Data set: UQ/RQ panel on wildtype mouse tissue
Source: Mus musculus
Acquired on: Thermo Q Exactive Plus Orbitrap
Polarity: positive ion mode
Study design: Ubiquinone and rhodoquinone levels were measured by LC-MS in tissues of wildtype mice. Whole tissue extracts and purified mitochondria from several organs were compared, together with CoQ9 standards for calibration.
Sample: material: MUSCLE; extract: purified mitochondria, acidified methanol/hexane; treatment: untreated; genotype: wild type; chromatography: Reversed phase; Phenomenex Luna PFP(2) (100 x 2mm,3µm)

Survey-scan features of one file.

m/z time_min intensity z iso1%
971.779 4.53 1.1e5 1 79
750.656 4.53 8.7e4 1 63
699.588 4.53 7.9e4 - -
782.658 4.53 7.9e4 1 49
922.764 4.53 7.3e4 - -
829.633 4.53 7.1e4 - -
614.462 4.53 6.8e4 - -
842.673 4.53 6.6e4 - -
867.720 4.53 6.5e4 - -
840.659 4.53 6.3e4 - -
605.553 4.53 6.0e4 - -
868.712 4.53 5.9e4 - -
638.578 4.53 5.7e4 - -
848.618 4.53 5.5e4 - -
851.572 4.53 5.2e4 - -
924.757 4.53 5.1e4 1 76
698.594 4.53 4.8e4 - -
950.769 4.53 4.8e4 - -
996.796 4.53 4.7e4 1 61
607.393 4.54 5.3e6 1 43
624.419 4.54 2.1e6 1 42
652.451 4.54 1.6e6 1 47
643.484 4.54 1.3e6 1 49
680.480 4.54 9.1e5 1 50
660.540 4.54 6.5e5 1 41
631.491 4.54 5.4e5 - -
700.574 4.54 5.3e5 1 52
714.589 4.54 3.4e5 1 64
936.754 4.54 3.3e5 - -
744.570 4.54 2.8e5 - -
629.375 4.54 2.7e5 1 42
962.776 4.54 2.7e5 1 64
772.600 4.54 2.4e5 1 55
758.581 4.54 2.2e5 1 66
844.649 4.54 2.1e5 1 57
818.632 4.54 1.8e5 - -
705.524 4.54 1.8e5 - -
812.506 4.54 1.5e5 - -
834.682 4.54 1.5e5 - -
788.611 4.54 1.2e5 - -
895.729 4.54 1.1e5 - -
706.507 4.54 1.1e5 - -
910.744 4.54 1.0e5 1 61
896.748 4.54 1.0e5 1 88
760.593 4.54 1.0e5 - -
712.582 4.54 1.0e5 1 58
808.683 4.54 9.7e4 1 45
826.679 4.54 8.7e4 - -
756.613 4.54 8.5e4 - -
742.608 4.54 8.3e4 - -
852.713 4.54 8.3e4 - -
645.351 4.54 7.5e4 - -
923.770 4.54 7.3e4 - -
915.699 4.54 7.3e4 - -
708.634 4.54 7.2e4 1 39
968.739 4.54 7.1e4 1 71
761.584 4.54 7.0e4 - -
726.598 4.54 6.9e4 - -
668.528 4.54 6.7e4 - -
622.579 4.54 6.7e4 1 58
943.728 4.54 6.6e4 - -
894.753 4.54 6.5e4 - -
914.714 4.54 6.4e4 - -
944.731 4.54 6.4e4 1 81
885.694 4.54 6.4e4 - -
776.555 4.54 6.3e4 - -
909.718 4.54 6.2e4 - -
974.743 4.54 6.2e4 1 77
960.760 4.54 6.0e4 - -
853.728 4.54 5.9e4 1 63
727.602 4.54 5.8e4 - -
884.692 4.54 5.8e4 - -
874.624 4.54 5.6e4 1 82
958.734 4.54 5.4e4 - -
848.767 4.54 5.3e4 - -
675.518 4.54 5.2e4 - -
707.640 4.54 4.9e4 - -
616.575 4.54 4.8e4 - -
928.733 4.54 4.7e4 1 87
802.598 4.55 9.0e5 1 63
632.498 4.55 4.7e5 1 24
807.548 4.55 4.7e5 1 51
605.377 4.55 2.9e5 1 41
813.634 4.55 1.6e5 - -
719.542 4.55 1.4e5 - -
728.601 4.55 1.2e5 1 65
838.640 4.55 1.1e5 1 63
770.607 4.55 1.1e5 1 78
898.768 4.55 1.0e5 - -
916.674 4.55 1.0e5 - -
610.620 4.55 1.0e5 1 51
674.503 4.55 9.7e4 - -
828.639 4.55 8.0e4 - -
754.643 4.55 7.6e4 - -
722.650 4.55 6.8e4 1 54
952.767 4.55 6.4e4 1 70
724.638 4.55 6.3e4 1 41
849.602 4.55 5.7e4 - -
775.577 4.55 5.4e4 - -
718.547 4.55 5.3e4 - -
